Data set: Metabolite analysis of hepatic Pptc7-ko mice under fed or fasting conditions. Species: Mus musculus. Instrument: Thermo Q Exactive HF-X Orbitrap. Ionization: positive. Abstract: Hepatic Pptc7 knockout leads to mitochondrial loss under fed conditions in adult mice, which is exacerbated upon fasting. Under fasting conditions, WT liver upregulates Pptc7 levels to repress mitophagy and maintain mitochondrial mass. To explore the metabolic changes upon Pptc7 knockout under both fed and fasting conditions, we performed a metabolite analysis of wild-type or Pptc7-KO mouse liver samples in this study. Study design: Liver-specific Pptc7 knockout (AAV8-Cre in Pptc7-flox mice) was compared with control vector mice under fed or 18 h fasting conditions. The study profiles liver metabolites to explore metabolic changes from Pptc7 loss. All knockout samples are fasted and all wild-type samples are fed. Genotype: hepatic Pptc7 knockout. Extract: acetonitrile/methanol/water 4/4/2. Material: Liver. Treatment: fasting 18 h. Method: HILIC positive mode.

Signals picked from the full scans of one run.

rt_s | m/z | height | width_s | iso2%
476 | 344.984 | 1.8e6 | 7 | -
476 | 590.321 | 1.1e6 | 3 | -
476 | 330.263 | 5.2e5 | 3 | -
477 | 426.987 | 4.8e5 | 7 | -
477 | 147.022 | 3.6e5 | 20 | -
478 | 268.998 | 4.0e6 | 9 | -
478 | 262.981 | 3.4e6 | 8 | -
478 | 90.092 | 2.6e6 | 6 | -
478 | 566.321 | 2.1e6 | 3 | -
478 | 304.007 | 9.7e5 | 9 | -
478 | 351.001 | 6.7e5 | 9 | -
478 | 99.092 | 1.5e6 | 5 | -
478 | 80.948 | 1.2e6 | 3 | -
478 | 247.003 | 7.5e5 | 8 | -
478 | 340.247 | 5.0e5 | 4 | -
478 | 420.970 | 4.8e5 | 5 | -
478 | 339.017 | 4.7e5 | 11 | -
478 | 468.308 | 4.2e5 | 4 | -
478 | 329.006 | 3.8e5 | 6 | -
478 | 379.993 | 3.7e5 | 9 | -
478 | 297.990 | 3.4e5 | 10 | -
479 | 229.191 | 1.7e6 | 6 | -
479 | 338.230 | 9.0e5 | 3 | -
479 | 130.159 | 5.4e5 | 35 | -
479 | 482.360 | 5.2e5 | 5 | -
479 | 124.087 | 2.0e6 | 5 | -
479 | 708.510 | 1.4e6 | 3 | -
479 | 96.922 | 7.3e5 | 9 | -
479 | 460.269 | 6.8e5 | 3 | -
479 | 97.076 | 5.2e5 | 15 | -
479 | 88.087 | 4.6e5 | 4 | -
479 | 216.981 | 4.5e5 | 10 | -
479 | 257.174 | 4.5e5 | 2 | -
480 | 384.274 | 4.1e6 | 4 | -
480 | 116.107 | 3.7e6 | 7 | -
480 | 388.305 | 3.7e6 | 3 | 3
480 | 464.336 | 1.6e6 | 2 | -
480 | 286.201 | 1.3e6 | 3 | -
480 | 412.305 | 1.2e6 | 3 | -
480 | 121.974 | 1.1e6 | 11 | -
480 | 263.175 | 7.9e5 | 4 | -
480 | 82.945 | 7.3e5 | 10 | -
480 | 123.971 | 4.2e5 | 9 | -
480 | 382.258 | 4.1e5 | 4 | -
480 | 302.305 | 3.5e5 | 57 | -
480 | 69.045 | 3.4e5 | 10 | -
480 | 470.383 | 2.8e6 | 2 | -
480 | 373.313 | 1.1e6 | 11 | -
480 | 361.274 | 1.0e6 | 4 | -
480 | 466.352 | 1.0e6 | 4 | -
480 | 462.320 | 9.4e5 | 3 | -
480 | 371.298 | 8.2e5 | 11 | -
480 | 480.344 | 3.7e5 | 3 | -
480 | 73.077 | 3.4e5 | 7 | -
480 | 196.865 | 3.4e5 | 5 | -
481 | 214.942 | 4.9e5 | 7 | -
482 | 198.010 | 2.0e6 | 7 | 33
482 | 468.368 | 1.6e6 | 4 | -
482 | 174.149 | 1.0e6 | 8 | -
482 | 438.321 | 2.3e6 | 4 | -
482 | 302.232 | 1.2e6 | 4 | -
482 | 156.984 | 6.6e5 | 7 | -
483 | 444.369 | 2.0e6 | 4 | -
483 | 312.216 | 1.3e6 | 4 | -
483 | 440.372 | 6.8e5 | 3 | -
483 | 715.063 | 4.2e5 | 4 | -
483 | 74.097 | 3.2e6 | 12 | -
483 | 149.107 | 7.8e5 | 8 | -
483 | 713.065 | 5.7e5 | 4 | -
483 | 711.068 | 4.9e5 | 4 | -
484 | 436.304 | 4.9e5 | 5 | -
484 | 438.357 | 3.8e5 | 4 | -
485 | 129.102 | 3.3e6 | 6 | -
485 | 538.386 | 6.0e5 | 4 | -
485 | 566.321 | 4.6e5 | 6 | -
485 | 137.046 | 4.3e5 | 5 | -
485 | 220.118 | 3.0e6 | 5 | -
485 | 304.299 | 2.0e6 | 79 | -
485 | 136.062 | 1.3e6 | 45 | -
485 | 376.259 | 1.3e6 | 14 | -
485 | 415.210 | 1.1e6 | 10 | -
485 | 212.118 | 6.5e5 | 46 | -
485 | 430.352 | 5.4e5 | 3 | -
485 | 242.099 | 3.4e5 | 8 | -
486 | 708.510 | 3.6e6 | 2 | -
486 | 142.122 | 3.1e6 | 13 | -
486 | 664.456 | 2.8e6 | 40 | -
486 | 438.320 | 2.7e6 | 3 | -
486 | 152.070 | 1.7e6 | 4 | -
486 | 144.102 | 1.7e6 | 9 | -
486 | 574.316 | 1.5e6 | 2 | -
486 | 602.348 | 1.4e6 | 2 | -
486 | 396.310 | 1.3e6 | 10 | -
486 | 305.160 | 1.2e6 | 3 | -
486 | 460.268 | 1.1e6 | 3 | -
486 | 118.086 | 1.0e6 | 9 | -
486 | 598.316 | 9.2e5 | 2 | -
486 | 202.143 | 7.4e5 | 3 | -
486 | 428.336 | 7.0e5 | 3 | -
486 | 356.242 | 5.8e5 | 3 | -
486 | 562.326 | 4.9e5 | 3 | -
486 | 421.316 | 4.1e5 | 4 | -
486 | 413.344 | 3.8e5 | 2 | -
486 | 270.112 | 3.8e5 | 2 | -
486 | 288.534 | 3.6e5 | 3 | -
487 | 274.273 | 1.5e6 | 18 | -
487 | 310.199 | 1.3e6 | 3 | -
487 | 229.143 | 8.0e5 | 3 | -
487 | 230.247 | 7.8e5 | 6 | -
487 | 85.029 | 6.7e5 | 2 | -
487 | 244.263 | 5.0e5 | 13 | -
487 | 484.363 | 4.6e5 | 3 | -
487 | 238.986 | 3.4e5 | 3 | -
487 | 560.310 | 3.4e5 | 2 | -
487 | 510.355 | 4.3e6 | 3 | -
487 | 473.264 | 1.9e6 | 18 | -
487 | 211.012 | 5.6e5 | 3 | -
487 | 570.261 | 4.3e5 | 3 | -
487 | 279.647 | 4.1e5 | 2 | -
488 | 780.550 | 3.6e6 | 3 | -
488 | 576.280 | 1.8e6 | 3 | 35
488 | 558.294 | 1.6e6 | 3 | -
488 | 478.329 | 1.3e6 | 3 | -
488 | 532.336 | 9.4e5 | 3 | -
488 | 402.321 | 7.8e5 | 3 | -
488 | 829.553 | 7.7e5 | 3 | -
488 | 497.057 | 7.5e5 | 3 | -
488 | 796.524 | 7.4e5 | 3 | -
488 | 624.323 | 6.7e5 | 2 | -
488 | 527.312 | 6.4e5 | 2 | -
488 | 342.336 | 5.7e5 | 6 | -
488 | 508.340 | 5.5e5 | 3 | -
488 | 540.304 | 5.4e5 | 3 | -
488 | 366.336 | 5.4e5 | 6 | -
488 | 507.323 | 5.3e5 | 3 | -
488 | 350.186 | 5.2e5 | 3 | -
488 | 437.192 | 5.1e5 | 18 | -
488 | 618.306 | 4.5e5 | 2 | -
488 | 820.523 | 4.3e5 | 5 | -
488 | 379.993 | 3.4e5 | 10 | -
488 | 600.325 | 3.7e6 | 2 | 9
488 | 594.307 | 3.1e6 | 3 | -
488 | 515.312 | 2.1e6 | 3 | -
488 | 603.296 | 1.9e6 | 3 | -
488 | 578.329 | 1.6e6 | 3 | -
488 | 459.247 | 1.4e6 | 3 | -
488 | 344.984 | 1.3e6 | 11 | -
488 | 184.073 | 1.1e6 | 3 | -
488 | 616.289 | 1.1e6 | 3 | -
488 | 991.670 | 1.1e6 | 2 | -
488 | 288.160 | 1.0e6 | 3 | -
488 | 202.969 | 8.2e5 | 17 | -
488 | 103.054 | 7.7e5 | 4 | -
488 | 408.271 | 7.4e5 | 3 | -
488 | 284.972 | 7.1e5 | 17 | -
488 | 495.615 | 7.1e5 | 2 | -
488 | 351.001 | 6.8e5 | 15 | -
488 | 554.391 | 6.6e5 | 2 | -
488 | 398.241 | 6.3e5 | 13 | -
488 | 621.303 | 6.2e5 | 3 | -
488 | 332.242 | 5.5e5 | 7 | -
488 | 263.031 | 4.7e5 | 11 | -
488 | 682.324 | 3.7e5 | 2 | -
488 | 363.162 | 3.7e5 | 5 | -
488 | 275.110 | 3.4e5 | 5 | -
489 | 516.305 | 2.7e6 | 3 | -
489 | 286.201 | 2.1e6 | 5 | -
489 | 410.288 | 8.3e5 | 5 | -
489 | 304.007 | 7.3e5 | 13 | -
489 | 583.324 | 6.0e5 | 3 | -
489 | 228.021 | 4.2e5 | 9 | -
489 | 510.391 | 3.9e5 | 3 | -
489 | 341.304 | 3.6e5 | 7 | -
489 | 482.323 | 1.6e6 | 3 | -
489 | 98.097 | 6.1e5 | 6 | -
489 | 120.966 | 5.8e5 | 67 | -
489 | 504.305 | 5.7e5 | 3 | -
489 | 508.375 | 5.0e5 | 3 | -
489 | 406.256 | 3.4e5 | 3 | -
490 | 125.107 | 8.3e5 | 18 | -
490 | 130.097 | 5.0e5 | 5 | -
491 | 111.092 | 1.3e6 | 13 | -
491 | 97.076 | 4.5e5 | 61 | -
491 | 468.308 | 1.3e6 | 2 | -
491 | 342.299 | 3.7e5 | 3 | -
491 | 217.154 | 3.7e5 | 5 | -
491 | 490.290 | 3.6e5 | 2 | -
492 | 482.360 | 1.8e6 | 3 | -
492 | 207.112 | 7.0e5 | 9 | -
492 | 504.341 | 5.7e5 | 2 | -
492 | 368.039 | 4.6e5 | 5 | -
492 | 226.024 | 4.3e5 | 6 | -
492 | 327.062 | 4.3e5 | 7 | -
492 | 292.052 | 4.0e5 | 6 | -
492 | 274.201 | 9.0e5 | 4 | -
492 | 144.081 | 7.9e5 | 9 | -
492 | 132.084 | 7.9e5 | 7 | -
492 | 103.054 | 7.8e5 | 5 | -
492 | 118.065 | 6.6e5 | 9 | -
492 | 300.289 | 6.2e5 | 3 | -
492 | 286.036 | 5.4e5 | 4 | -
493 | 172.133 | 5.0e5 | 7 | -
494 | 192.159 | 7.7e5 | 4 | -
494 | 188.139 | 7.3e5 | 5 | -
494 | 165.102 | 3.7e5 | 4 | -
494 | 360.274 | 3.3e6 | 3 | -
494 | 358.258 | 2.8e6 | 3 | -
494 | 204.105 | 1.9e6 | 7 | 6
495 | 124.087 | 1.4e6 | 11 | -
495 | 307.122 | 3.7e5 | 4 | -
495 | 156.138 | 2.2e6 | 10 | -
495 | 570.282 | 4.4e5 | 8 | -
496 | 74.097 | 2.6e6 | 13 | -
497 | 100.112 | 5.8e5 | 7 | -
497 | 526.313 | 9.1e5 | 4 | -
497 | 209.092 | 5.6e5 | 6 | -
499 | 170.128 | 7.5e5 | 18 | -
499 | 157.133 | 6.6e5 | 7 | -
499 | 156.113 | 1.3e6 | 16 | -
499 | 112.087 | 9.9e5 | 11 | -
499 | 148.993 | 8.6e5 | 66 | -
499 | 117.102 | 3.4e5 | 13 | -
500 | 282.167 | 1.4e6 | 4 | -
500 | 101.071 | 1.1e6 | 8 | -
500 | 240.109 | 4.4e5 | 6 | -
501 | 551.003 | 4.1e5 | 4 | -
501 | 262.091 | 3.6e5 | 6 | -
501 | 332.242 | 3.7e6 | 3 | -
501 | 685.435 | 1.6e6 | 15 | -
501 | 305.160 | 7.4e5 | 3 | -
501 | 85.077 | 5.7e5 | 10 | -
501 | 340.071 | 5.6e5 | 9 | -
501 | 416.057 | 3.6e5 | 13 | -
501 | 146.117 | 3.5e5 | 13 | -
502 | 217.092 | 2.2e6 | 7 | -
502 | 293.078 | 2.1e6 | 8 | -
502 | 386.866 | 1.7e6 | 3 | -
502 | 115.087 | 1.2e6 | 7 | -
502 | 277.100 | 9.6e5 | 7 | -
502 | 334.054 | 9.1e5 | 11 | -
502 | 255.119 | 7.4e5 | 6 | 11
502 | 405.128 | 6.9e5 | 6 | -
502 | 342.169 | 6.9e5 | 4 | -
502 | 107.967 | 1.0e6 | 67 | -
502 | 271.096 | 9.5e5 | 5 | -
502 | 329.142 | 8.9e5 | 5 | -
502 | 364.151 | 7.8e5 | 5 | -
502 | 794.546 | 6.6e5 | 4 | -
502 | 476.201 | 3.4e5 | 5 | -
503 | 192.039 | 1.1e6 | 7 | -
503 | 258.068 | 1.0e6 | 9 | -
503 | 74.072 | 9.2e5 | 4 | -
503 | 192.159 | 8.8e5 | 4 | -
503 | 133.099 | 5.7e5 | 6 | -
504 | 750.521 | 2.0e6 | 4 | 13
504 | 316.211 | 7.8e5 | 6 | -
504 | 502.279 | 5.6e5 | 6 | -
504 | 839.547 | 3.6e5 | 2 | -
504 | 330.227 | 3.5e5 | 4 | -
504 | 177.102 | 3.5e6 | 3 | -
504 | 245.222 | 1.9e6 | 4 | -
504 | 218.175 | 1.7e6 | 6 | 4
504 | 623.348 | 4.2e5 | 8 | -
504 | 235.107 | 4.0e5 | 2 | -
504 | 200.074 | 3.9e5 | 4 | -
505 | 116.107 | 1.9e6 | 5 | -
505 | 529.980 | 8.3e5 | 3 | -
505 | 190.097 | 8.2e5 | 2 | -
505 | 173.071 | 8.0e5 | 3 | -
506 | 199.156 | 7.9e5 | 4 | -
506 | 397.305 | 6.5e5 | 4 | -
506 | 748.542 | 5.3e5 | 5 | -
506 | 597.333 | 3.5e5 | 9 | -
506 | 138.091 | 3.5e5 | 6 | -
507 | 162.149 | 1.2e6 | 4 | -
507 | 194.121 | 5.0e5 | 4 | -
509 | 148.025 | 2.1e6 | 11 | -
509 | 952.399 | 3.5e5 | 4 | -
509 | 199.101 | 4.7e5 | 5 | -
509 | 179.035 | 3.9e5 | 5 | -
511 | 192.101 | 4.7e5 | 5 | -
512 | 265.177 | 1.2e6 | 6 | -
512 | 434.312 | 8.6e5 | 8 | -
512 | 159.091 | 1.4e6 | 4 | -
512 | 249.061 | 8.8e5 | 4 | -
512 | 146.060 | 5.5e5 | 5 | -
512 | 158.084 | 4.7e5 | 4 | -
512 | 144.081 | 3.4e5 | 6 | -
513 | 304.211 | 2.3e6 | 4 | -
513 | 781.553 | 1.6e6 | 6 | -
513 | 828.550 | 1.5e6 | 6 | -
513 | 152.056 | 1.1e6 | 6 | -
513 | 284.098 | 1.1e6 | 5 | -
513 | 216.120 | 7.7e5 | 3 | -
513 | 194.138 | 7.5e5 | 3 | -
513 | 613.281 | 7.3e5 | 4 | -
513 | 796.523 | 7.1e5 | 6 | -
513 | 268.151 | 5.7e5 | 5 | -
513 | 253.238 | 5.7e5 | 7 | -
513 | 306.080 | 5.5e5 | 5 | -
513 | 778.534 | 3.8e5 | 7 | -
513 | 844.524 | 3.7e5 | 6 | -
513 | 820.523 | 3.4e5 | 6 | -
513 | 116.107 | 4.0e6 | 4 | -
513 | 168.149 | 2.8e6 | 4 | -
513 | 160.144 | 1.2e6 | 3 | -
513 | 98.097 | 9.9e5 | 5 | -
514 | 108.081 | 3.8e5 | 6 | -
514 | 139.098 | 1.8e6 | 2 | -
514 | 302.196 | 1.7e6 | 4 | -
514 | 234.196 | 1.5e6 | 4 | -
514 | 217.092 | 1.4e6 | 6 | -
514 | 120.102 | 1.4e6 | 2 | -
514 | 100.087 | 1.0e6 | 4 | -
514 | 599.548 | 5.4e5 | 3 | -
514 | 114.103 | 4.7e5 | 3 | -
514 | 113.107 | 4.6e5 | 38 | -
514 | 69.070 | 4.3e5 | 6 | -
514 | 572.336 | 4.0e5 | 2 | -
514 | 80.050 | 4.0e5 | 14 | -
514 | 126.066 | 3.4e5 | 2 | -
515 | 102.092 | 2.5e6 | 6 | -
515 | 293.078 | 1.9e6 | 5 | -
515 | 334.054 | 1.1e6 | 5 | -
515 | 277.100 | 8.0e5 | 4 | -
515 | 258.068 | 7.6e5 | 7 | -
515 | 192.039 | 7.3e5 | 6 | -
515 | 220.180 | 5.5e5 | 39 | -
515 | 416.057 | 4.9e5 | 5 | -
515 | 340.071 | 4.7e5 | 8 | -
515 | 271.096 | 4.7e5 | 5 | -
515 | 255.118 | 4.2e5 | 5 | -
515 | 318.077 | 4.1e5 | 5 | -
515 | 364.151 | 3.9e5 | 3 | -
515 | 133.099 | 3.4e5 | 5 | -
516 | 199.001 | 2.7e6 | 51 | -
519 | 623.348 | 1.0e6 | 4 | -
520 | 103.123 | 5.1e5 | 8 | -
520 | 621.333 | 3.8e5 | 5 | -
521 | 268.998 | 3.6e6 | 48 | -
521 | 199.999 | 3.0e6 | 48 | -
521 | 804.550 | 1.9e6 | 4 | -
521 | 828.550 | 1.7e6 | 3 | 28
521 | 158.117 | 1.1e6 | 7 | -
521 | 200.996 | 1.1e6 | 40 | -
521 | 597.333 | 8.3e5 | 5 | -
521 | 796.523 | 7.9e5 | 3 | -
521 | 175.157 | 4.7e5 | 6 | -
521 | 595.317 | 4.9e5 | 4 | -
521 | 241.025 | 3.4e5 | 40 | -
522 | 225.029 | 5.9e5 | 92 | -
522 | 164.074 | 5.8e5 | 5 | -
522 | 216.120 | 3.7e5 | 5 | -
523 | 281.951 | 4.4e5 | 34 | -
523 | 271.972 | 3.9e5 | 47 | -
524 | 130.086 | 7.9e5 | 6 | -
524 | 430.316 | 3.6e5 | 6 | -
525 | 202.118 | 1.2e6 | 6 | -
526 | 189.134 | 3.5e5 | 4 | -
526 | 189.970 | 3.4e5 | 37 | -
528 | 154.084 | 5.6e5 | 6 | -
532 | 254.136 | 2.6e6 | 6 | -
532 | 133.032 | 1.9e6 | 6 | 4
532 | 194.022 | 1.3e6 | 6 | -
532 | 102.037 | 7.1e5 | 6 | -
532 | 104.053 | 5.5e5 | 6 | -
533 | 282.119 | 2.3e6 | 4 | -
533 | 130.086 | 7.4e5 | 7 | -
533 | 265.177 | 4.7e5 | 15 | -
533 | 352.011 | 3.7e5 | 6 | -
535 | 288.180 | 3.9e5 | 4 | -
536 | 162.076 | 7.9e5 | 7 | -
537 | 79.990 | 1.0e6 | 65 | -
538 | 167.154 | 1.3e6 | 67 | -
538 | 430.316 | 8.9e5 | 3 | -
538 | 111.092 | 7.4e5 | 25 | -
539 | 103.087 | 1.4e6 | 5 | -
540 | 223.008 | 6.4e5 | 41 | -
540 | 199.039 | 6.1e5 | 42 | -
540 | 426.987 | 7.2e5 | 34 | -
540 | 278.955 | 4.7e5 | 37 | -
541 | 128.953 | 5.8e5 | 36 | -
542 | 206.077 | 4.0e6 | 58 | -
542 | 172.094 | 3.0e6 | 5 | -
542 | 344.984 | 2.9e6 | 35 | -
542 | 304.007 | 1.6e6 | 35 | -
542 | 364.016 | 7.8e5 | 36 | -
542 | 502.973 | 5.5e5 | 19 | -
543 | 247.003 | 2.0e6 | 37 | -
543 | 339.017 | 1.3e6 | 51 | -
543 | 329.006 | 8.9e5 | 36 | -
543 | 263.031 | 8.2e5 | 39 | -
543 | 206.027 | 6.7e5 | 37 | -
543 | 166.083 | 6.3e5 | 5 | -
543 | 360.958 | 3.5e5 | 34 | -
543 | 202.155 | 7.8e5 | 7 | -
543 | 208.075 | 5.7e5 | 58 | -
544 | 420.970 | 1.2e6 | 34 | -
544 | 276.180 | 1.1e6 | 4 | -
544 | 404.992 | 6.3e5 | 34 | -
